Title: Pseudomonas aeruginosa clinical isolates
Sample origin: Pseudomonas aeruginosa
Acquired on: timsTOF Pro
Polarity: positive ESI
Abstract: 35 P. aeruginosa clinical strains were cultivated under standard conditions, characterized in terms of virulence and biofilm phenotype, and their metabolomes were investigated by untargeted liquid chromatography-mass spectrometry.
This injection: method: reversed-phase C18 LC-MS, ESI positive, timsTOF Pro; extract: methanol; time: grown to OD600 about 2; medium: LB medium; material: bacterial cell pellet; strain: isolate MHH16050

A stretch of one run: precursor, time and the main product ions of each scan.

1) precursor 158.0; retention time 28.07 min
strong (>30%): 73.6 117.2
medium (5-30%): 56.7 61.7 63.7 72.6 73.6 79.6 79.6 89.5 90.4 101.4 107.3 114.3 130.2 139.1
weak (<5%): 80.6

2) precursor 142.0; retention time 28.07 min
strong (>30%): 57.7 98.4
medium (5-30%): 56.7 61.7 73.6 85.5 101.3 102.4 114.3 116.3 124.3 127.2 129.1

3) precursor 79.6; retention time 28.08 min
strong (>30%): 64.7 79.6
medium (5-30%): 61.8 62.8 63.7

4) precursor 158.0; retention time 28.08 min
strong (>30%): 61.7 73.6 117.2
medium (5-30%): 56.7 63.7 73.6 79.6 79.6 89.5 89.5 90.4 101.3 107.3 118.2 139.1
weak (<5%): 121.2 129.1 130.2 136.1

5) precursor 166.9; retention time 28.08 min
strong (>30%): 85.5
medium (5-30%): 64.7 72.6 91.5 106.3 109.8 120.3 126.2 139.1 141.1 146.5 149.1 157.0
weak (<5%): 70.6 74.6 94.5 111.3 121.3

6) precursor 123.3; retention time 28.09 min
strong (>30%): 123.3
medium (5-30%): 73.6 77.6 78.6 79.6 80.6 82.5 88.5 94.5 96.5 99.4 100.4 101.3 110.3 123.2

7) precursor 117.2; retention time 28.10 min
strong (>30%): 72.7
medium (5-30%): 55.8 56.7 56.8 63.7 70.7 72.6 73.6 73.6 77.6 86.5 89.5 95.4 96.9 100.4 109.3 117.2
weak (<5%): 73.1

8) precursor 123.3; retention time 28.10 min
strong (>30%): 56.7 80.6 100.4 105.4 110.3 123.3
medium (5-30%): 51.8 73.6 77.6 78.6 81.6 82.5 96.5 105.0 107.4 109.4 114.3

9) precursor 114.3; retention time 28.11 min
strong (>30%): 56.7 73.6
medium (5-30%): 58.7 60.7 61.7 66.6 68.6 69.6 72.6 74.0 91.4 101.3
weak (<5%): 70.6

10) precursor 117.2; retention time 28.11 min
strong (>30%): 56.7 72.7 73.6
medium (5-30%): 55.8 57.8 68.6 70.7 72.7 73.6 75.6 88.4 89.5 98.4 112.2 117.3

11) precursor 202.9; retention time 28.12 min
strong (>30%): 130.2 184.9
medium (5-30%): 54.8 77.6 77.6 79.6 83.6 95.5 102.4 104.4 105.4 117.2 129.2 131.2 132.1 133.1 163.9 167.0 183.9 185.9 202.9
weak (<5%): 66.7 85.5 113.3 116.1 157.1

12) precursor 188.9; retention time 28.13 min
strong (>30%): 189.0
medium (5-30%): 65.7 91.5 118.3 143.2 171.0
weak (<5%): 51.8 56.7 77.6 79.6 93.4 102.3 115.3 116.3 119.3 119.3 125.2 129.1 129.2 132.1 132.1 133.2 142.2 144.2 145.1 148.0 156.1 159.1 159.4 169.0 172.0 188.9 189.0

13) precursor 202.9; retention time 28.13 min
strong (>30%): 184.9
medium (5-30%): 63.7 77.6 82.6 85.5 102.4 105.4 129.2 129.2 131.2 133.1 134.1 140.1 146.5 157.1 183.9 185.9 202.9
weak (<5%): 130.2 133.2 145.1

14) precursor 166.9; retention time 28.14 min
strong (>30%): 85.5
medium (5-30%): 89.5 105.4 119.2 121.2 123.2 124.3 124.9 126.2 157.0 160.9

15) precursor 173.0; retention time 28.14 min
strong (>30%): 173.0
medium (5-30%): 77.6 86.5 88.5 105.4 106.4 119.2 132.2 144.1 144.2 173.0
weak (<5%): 52.8 63.7 91.5 103.4 105.4 116.3 117.3 123.2 130.1 131.2 132.2 145.1 155.1 157.1 166.9 170.9 171.0 173.0

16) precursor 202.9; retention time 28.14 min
strong (>30%): 184.9 202.9
medium (5-30%): 51.8 61.8 67.7 75.7 77.6 82.6 85.5 92.5 103.4 119.3 123.2 123.2 130.2 130.2 130.2 132.2 144.2 157.1 160.9 162.9
weak (<5%): 133.1 185.9

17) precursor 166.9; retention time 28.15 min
strong (>30%): 61.7 85.5
medium (5-30%): 77.6 86.5 89.6 91.5 121.2 121.3 123.2 124.3 139.1 140.2 149.0 150.1 160.9

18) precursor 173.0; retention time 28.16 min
strong (>30%): 173.0
medium (5-30%): 88.5 132.2
weak (<5%): 47.8 63.7 77.6 81.6 88.9 91.5 104.4 104.4 106.4 109.3 115.3 117.3 118.3 119.2 119.2 131.2 133.1 143.1 144.1 144.2 150.1 173.0 173.0

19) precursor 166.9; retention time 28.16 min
strong (>30%): 85.5
medium (5-30%): 68.6 79.6 112.2 120.3 121.2 127.2 133.1 139.2
weak (<5%): 105.4 153.0

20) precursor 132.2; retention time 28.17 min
strong (>30%): 56.7 61.7 63.7 79.6 89.5 91.5
medium (5-30%): 46.8 51.8 55.8 57.7 61.8 62.7 65.7 81.6 92.5 119.2

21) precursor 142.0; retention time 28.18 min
strong (>30%): 57.7 98.4
medium (5-30%): 55.8 56.7 68.6 73.6 75.6 81.6 85.5 97.5 100.5 101.3 102.4 111.3 111.3 123.2 127.2 128.1 129.1 129.1 137.1

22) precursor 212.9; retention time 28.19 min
strong (>30%): 169.0 170.0 212.9
medium (5-30%): 87.6 93.5 103.4 115.3 116.7 123.2 139.1 140.2 142.2 153.1 155.1 168.0 177.8 188.8 194.8 197.9 213.0
weak (<5%): 114.4 155.0

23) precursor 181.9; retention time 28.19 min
strong (>30%): 98.4
medium (5-30%): 53.8 57.7 63.7 73.6 79.6 85.5 91.4 96.4 109.3 114.2 117.2 119.2 119.2 129.1 132.1 133.2 141.0 141.1 142.0 159.0 159.9
weak (<5%): 56.7 99.4 135.1 156.0

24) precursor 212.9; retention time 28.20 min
strong (>30%): 169.0 170.0 197.9 212.9
medium (5-30%): 61.7 75.6 85.5 86.6 103.4 121.2 123.2 125.3 126.2 128.2 128.2 140.1 142.2 143.2 144.2 147.0 151.0 155.8 159.0 160.9 168.0 170.9 179.9
weak (<5%): 86.6 168.9 169.7 171.0

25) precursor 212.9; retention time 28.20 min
strong (>30%): 212.9
medium (5-30%): 132.1 155.1 160.9 169.0 170.0 197.9
weak (<5%): 71.7 75.5 85.5 93.5 97.4 109.4 119.3 126.2 128.2 131.2 139.1 139.2 141.0 142.2 144.2 144.2 151.0 151.0 157.1 171.0 177.0 189.8 194.7 194.8 196.9

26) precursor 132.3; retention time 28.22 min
strong (>30%): 86.6
medium (5-30%): 69.7 73.7 74.7 81.6 88.5 91.5 104.4 109.3 119.2 132.2
weak (<5%): 63.7

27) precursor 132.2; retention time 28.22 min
strong (>30%): 61.7 89.5 91.5
medium (5-30%): 53.3 56.7 56.8 63.7 68.6 73.6 73.6 79.6 81.6 86.6 99.4 119.2 129.1
weak (<5%): 69.7

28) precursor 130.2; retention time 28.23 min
strong (>30%): 79.6 86.5 89.5 117.3
medium (5-30%): 56.7 61.7 74.7 88.5 89.5 89.5 90.4 90.5 97.4 102.4 107.3 130.2
weak (<5%): 127.2

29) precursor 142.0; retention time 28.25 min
strong (>30%): 57.7 98.4 102.4
medium (5-30%): 50.8 56.7 68.6 80.1 82.5 86.6 89.5 100.4 111.3 114.3 120.3 124.2 125.1 129.1 129.1 138.1 139.1 142.2

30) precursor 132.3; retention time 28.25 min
strong (>30%): 86.6
medium (5-30%): 56.8 61.7 63.7 69.7 79.6 88.5 91.5 91.5 97.4 109.3 119.2

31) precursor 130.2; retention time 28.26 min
strong (>30%): 56.8 61.7 89.5
medium (5-30%): 45.9 57.7 63.7 67.7 69.7 72.6 73.6 79.6 81.6 90.5 90.5 91.4 91.5 97.5

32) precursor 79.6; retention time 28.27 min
strong (>30%): 64.7 79.6
medium (5-30%): 61.8 62.8
weak (<5%): 47.8

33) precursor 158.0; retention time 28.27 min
strong (>30%): 61.7 73.6 117.2
medium (5-30%): 56.7 57.7 63.7 64.7 73.6 89.5 90.4 98.4 101.4 103.3 107.3 158.1
weak (<5%): 56.7 122.2

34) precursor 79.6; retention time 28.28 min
strong (>30%): 64.7 79.6
medium (5-30%): 61.8 62.8
weak (<5%): 47.8

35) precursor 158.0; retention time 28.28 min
strong (>30%): 73.6 107.3 117.2
medium (5-30%): 61.7 63.7 73.6 89.5
weak (<5%): 79.6 90.4 101.3 129.1 135.1

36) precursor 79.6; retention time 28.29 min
strong (>30%): 64.7 79.6
medium (5-30%): 61.8
weak (<5%): 47.8

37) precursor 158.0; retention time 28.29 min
strong (>30%): 73.6 107.3 117.2
medium (5-30%): 56.7 61.7 63.7 64.7 73.6 79.6 79.6 89.5 89.5 103.8 118.2 118.2 125.2 130.2

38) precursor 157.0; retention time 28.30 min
strong (>30%): 73.6 107.3 117.2
medium (5-30%): 63.7 79.6 79.6 125.2

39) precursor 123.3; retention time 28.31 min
strong (>30%): 80.6 123.3
medium (5-30%): 60.7 68.6 73.6 78.6 81.5 83.6 96.5 100.4 105.4 106.4 123.3
weak (<5%): 52.8 97.4 103.4

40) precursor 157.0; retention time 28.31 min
strong (>30%): 73.6 107.3 117.2
medium (5-30%): 61.7 63.7 79.6 79.6 89.5 89.5 135.1
weak (<5%): 51.8 59.8 139.1 140.0 149.0
